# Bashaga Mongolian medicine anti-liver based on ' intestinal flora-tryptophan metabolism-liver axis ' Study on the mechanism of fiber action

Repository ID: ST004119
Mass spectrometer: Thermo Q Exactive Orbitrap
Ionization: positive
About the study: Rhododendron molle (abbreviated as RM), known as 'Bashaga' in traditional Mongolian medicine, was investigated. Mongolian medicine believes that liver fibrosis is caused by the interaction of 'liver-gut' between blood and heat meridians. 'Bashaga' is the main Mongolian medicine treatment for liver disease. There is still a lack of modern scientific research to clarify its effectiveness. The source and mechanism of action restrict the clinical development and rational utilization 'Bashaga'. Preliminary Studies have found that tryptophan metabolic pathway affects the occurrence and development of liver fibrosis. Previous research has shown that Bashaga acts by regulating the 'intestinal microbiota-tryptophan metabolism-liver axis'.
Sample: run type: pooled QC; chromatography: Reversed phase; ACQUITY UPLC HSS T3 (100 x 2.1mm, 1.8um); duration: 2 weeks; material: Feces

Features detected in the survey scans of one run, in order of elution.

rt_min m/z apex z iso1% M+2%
9.32 659.449 3.2e5 - - -
9.32 590.310 3.1e5 - - -
9.32 443.183 1.4e5 - - -
9.35 693.476 2.3e6 1 36 -
9.35 403.284 1.2e6 - - -
9.35 336.274 1.0e6 - - -
9.35 525.340 9.5e5 - - -
9.35 319.248 6.3e5 - - -
9.35 413.378 5.9e5 - - -
9.35 671.495 5.8e5 - - -
9.35 746.526 5.7e5 - - -
9.35 497.325 2.7e5 - - -
9.35 558.385 2.3e5 - - -
9.35 371.241 2.2e5 - - -
9.35 109.516 1.8e5 - - -
9.35 200.253 1.7e5 - - -
9.35 827.466 1.5e5 - - -
9.39 317.269 2.4e6 1 21 -
9.39 501.356 8.4e5 - - -
9.39 759.498 2.6e5 - - -
9.39 475.286 2.3e5 - - -
9.39 145.981 1.9e5 - - -
9.39 111.017 1.8e5 - - -
9.39 891.522 1.7e5 - - -
9.43 550.387 2.4e6 1 36 -
9.43 280.264 2.3e6 1 17 -
9.43 429.337 1.9e6 - - -
9.43 481.366 1.7e6 - - -
9.43 649.449 1.4e6 1 28 -
9.43 702.500 1.1e6 - - -
9.43 388.223 1.1e6 - - -
9.43 490.362 9.9e5 - - -
9.43 200.228 8.9e5 - - -
9.43 110.522 8.8e5 - - -
9.43 373.310 7.7e5 - - -
9.43 775.438 7.1e5 1 40 -
9.43 255.232 6.8e5 - - -
9.43 421.368 5.4e5 - - -
9.43 805.484 4.6e5 1 46 -
9.43 407.336 4.5e5 - - -
9.43 481.329 3.7e5 - - -
9.43 901.589 3.2e5 - - -
9.43 130.164 3.2e5 - - -
9.43 412.254 2.7e5 - - -
9.43 572.366 2.5e5 - - -
9.43 587.383 2.3e5 - - -
9.43 256.300 2.2e5 - - -
9.43 533.294 2.1e5 - - -
9.43 157.989 2.0e5 - - -
9.43 924.103 2.0e5 - - -
9.43 160.984 1.9e5 - - -
9.46 605.423 1.2e6 - - -
9.46 237.221 7.7e5 - - -
9.46 307.263 6.7e5 - - -
9.46 397.311 6.1e5 - - -
9.46 219.211 3.6e5 - - -
9.46 306.191 2.8e5 - - -
9.46 690.404 1.5e5 - - -
9.50 455.352 2.3e6 - - -
9.50 269.248 1.2e6 - - -
9.50 561.398 1.0e6 - - -
9.50 658.473 8.8e5 - - -
9.50 423.290 7.7e5 - - -
9.50 269.284 7.7e5 - - -
9.50 539.416 6.7e5 - - -
9.50 368.426 3.7e5 - - -
9.50 336.326 3.3e5 - - -
9.53 391.321 1.4e6 - - -
9.53 353.267 8.2e5 - - -
9.53 358.295 6.4e5 - - -
9.53 388.724 5.7e5 - - -
9.53 495.390 4.1e5 - - -
9.53 133.033 2.6e5 - - -
9.53 228.233 2.4e5 - - -
9.53 435.251 2.3e5 - - -
9.53 100.013 1.8e5 - - -
9.53 493.254 1.8e5 - - -
9.57 569.384 2.2e6 - - -
9.57 425.342 1.7e6 1 38 -
9.57 473.345 1.6e6 - - -
9.57 614.447 1.4e6 1 30 -
9.57 517.372 9.8e5 1 27 -
9.57 393.352 7.5e5 - - -
9.57 123.079 5.8e5 - - -
9.57 399.326 5.5e5 1 30 -
9.57 417.336 5.0e5 - - -
9.57 404.291 4.4e5 - - -
9.57 857.563 4.2e5 - - -
9.57 879.575 3.7e5 - - -
9.57 453.262 3.5e5 - - -
9.57 674.779 2.6e5 - - -
9.61 429.319 2.2e6 - - -
9.61 437.363 2.1e6 1 28 -
9.61 570.421 2.1e6 1 29 -
9.61 455.314 9.7e5 - - -
9.61 389.305 8.7e5 - - -
9.61 461.288 8.6e5 2 50 -
9.61 401.342 7.7e5 - - -
9.61 419.352 7.3e5 - - -
9.61 439.321 6.6e5 - - -
